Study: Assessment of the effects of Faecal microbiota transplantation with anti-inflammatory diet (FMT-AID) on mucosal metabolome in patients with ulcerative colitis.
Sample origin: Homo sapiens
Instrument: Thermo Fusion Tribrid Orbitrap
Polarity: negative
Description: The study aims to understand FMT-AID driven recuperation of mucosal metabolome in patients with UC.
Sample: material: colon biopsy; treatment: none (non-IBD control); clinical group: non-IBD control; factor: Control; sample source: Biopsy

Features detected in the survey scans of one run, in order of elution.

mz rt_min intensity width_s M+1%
180.900 4.31 5.6e4 23 -
410.034 4.31 5.5e4 24 -
257.820 4.31 4.9e4 16 -
163.898 4.31 4.4e4 19 -
197.903 4.31 4.2e4 21 -
275.881 4.31 4.1e4 21 -
307.857 4.31 4.0e4 19 -
326.905 4.31 3.7e4 17 -
227.895 4.31 3.6e4 21 -
404.017 4.31 3.4e4 23 -
215.869 4.31 3.3e4 17 -
153.869 4.31 3.0e4 21 -
188.934 4.31 3.0e4 17 -
440.963 4.31 2.9e4 21 -
353.898 4.31 2.9e4 16 -
176.875 4.31 2.7e4 17 -
187.861 4.31 2.7e4 19 -
226.967 4.31 2.6e4 19 -
310.932 4.31 2.6e4 17 -
217.866 4.31 2.4e4 10 -
299.921 4.31 2.4e4 12 -
299.033 4.31 2.3e4 9 -
207.919 4.31 2.3e4 17 -
358.019 4.31 2.1e4 42 -
213.880 4.31 1.7e4 19 -
138.988 4.31 1.7e4 24 -
275.920 4.31 1.7e4 17 -
219.952 4.31 1.6e4 16 -
434.073 4.31 1.6e4 50 -
195.811 4.31 1.5e4 23 -
155.866 4.31 1.5e4 17 -
182.897 4.31 1.4e4 16 -
148.919 4.31 1.3e4 14 -
317.832 4.31 1.3e4 12 -
379.058 4.31 1.3e4 31 -
616.094 4.34 7.6e4 7 -
399.201 4.34 5.8e4 5 -
170.871 4.34 2.0e4 12 -
320.074 4.34 1.5e4 19 -
116.072 4.34 1.5e4 52 -
486.222 4.37 7.7e4 7 -
147.066 4.37 1.6e4 9 -
538.055 4.40 3.4e4 7 -
313.999 4.40 2.3e4 10 -
479.191 4.40 2.2e4 14 -
403.149 4.40 2.0e4 7 -
696.263 4.40 1.4e4 10 -
318.150 4.40 1.3e4 7 -
277.087 4.42 2.3e5 7 -
308.995 4.42 2.2e5 12 8
428.069 4.42 1.8e5 9 -
429.077 4.42 1.7e5 7 21
261.056 4.42 1.4e5 9 -
294.030 4.42 1.4e5 10 12
593.149 4.42 1.3e5 7 30
300.047 4.42 1.3e5 9 12
355.001 4.42 1.1e5 12 15
246.995 4.42 7.8e4 9 -
351.006 4.42 7.5e4 7 -
299.974 4.42 7.1e4 10 -
147.045 4.42 6.7e4 9 -
248.034 4.42 6.7e4 7 -
217.120 4.42 6.2e4 14 -
278.053 4.42 4.9e4 9 -
497.065 4.42 4.8e4 7 -
215.104 4.42 4.0e4 9 -
542.062 4.42 3.8e4 9 -
124.008 4.42 3.7e4 23 -
249.050 4.42 3.6e4 9 -
362.018 4.42 3.5e4 9 -
265.005 4.42 3.2e4 9 -
368.035 4.42 3.0e4 9 -
173.010 4.42 2.9e4 33 -
433.073 4.42 2.9e4 9 -
289.945 4.42 2.8e4 12 -
351.134 4.42 2.7e4 7 -
418.041 4.42 2.7e4 26 -
180.067 4.42 2.6e4 10 -
480.031 4.42 2.3e4 7 -
222.031 4.42 2.3e4 9 -
419.049 4.42 2.2e4 7 -
308.008 4.42 2.2e4 9 -
496.057 4.42 2.1e4 7 -
228.064 4.42 2.1e4 234 -
279.040 4.42 2.0e4 9 -
472.079 4.42 1.9e4 7 -
419.122 4.42 1.9e4 7 -
413.105 4.42 1.8e4 7 -
326.993 4.42 1.8e4 7 -
215.033 4.42 1.7e4 14 -
480.041 4.42 1.7e4 7 -
263.998 4.42 1.6e4 7 -
354.107 4.42 1.6e4 14 -
282.972 4.42 1.5e4 7 -
226.065 4.42 1.5e4 83 -
260.060 4.42 1.4e4 7 -
499.065 4.42 1.4e4 7 -
346.041 4.42 1.4e4 7 -
361.975 4.42 1.3e4 7 -
245.115 4.45 1.6e5 7 -
